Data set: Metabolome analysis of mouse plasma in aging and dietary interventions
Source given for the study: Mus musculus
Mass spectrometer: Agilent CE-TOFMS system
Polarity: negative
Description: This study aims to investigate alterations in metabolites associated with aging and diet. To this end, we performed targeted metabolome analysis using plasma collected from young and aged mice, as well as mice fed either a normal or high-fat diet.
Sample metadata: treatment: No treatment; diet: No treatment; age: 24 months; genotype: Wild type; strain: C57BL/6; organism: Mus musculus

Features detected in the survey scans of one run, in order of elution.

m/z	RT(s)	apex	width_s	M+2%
120.491	76	3.8e3	7	-
60.283	78	5.5e3	5	-
60.332	78	5.0e3	5	-
60.392	78	4.7e3	5	-
92.336	78	3.1e3	6	-
60.699	78	3.1e3	7	-
61.299	78	2.1e3	8	-
60.527	79	3.7e3	3	-
61.846	79	1.4e3	6	-
62.103	79	1.3e3	5	-
62.031	80	2.6e3	7	-
121.207	80	2.2e3	9	-
344.983	80	1.4e3	4	-
60.247	80	5.9e3	5	-
60.184	81	6.6e3	6	-
60.726	82	3.0e3	8	-
61.171	82	2.7e3	5	-
118.134	82	2.0e3	11	-
58.900	83	3.8e3	9	-
118.780	83	1.6e3	7	-
60.772	84	2.8e3	5	-
65.998	84	1.5e3	8	-
61.271	84	2.1e3	7	-
121.932	84	1.3e3	7	-
59.949	85	7.3e3	7	-
120.746	85	3.0e3	8	-
121.252	85	2.2e3	5	-
118.653	86	1.8e3	10	-
121.496	86	1.8e3	9	-
60.699	86	3.0e3	5	-
60.963	87	2.4e3	4	-
121.810	87	1.4e3	7	-
118.495	88	2.0e3	9	-
92.592	88	1.7e3	4	-
61.586	88	1.6e3	6	-
92.268	89	3.8e3	6	-
118.964	89	1.8e3	7	-
94.996	89	1.7e3	5	-
60.184	90	6.5e3	9	-
119.980	90	6.5e3	4	-
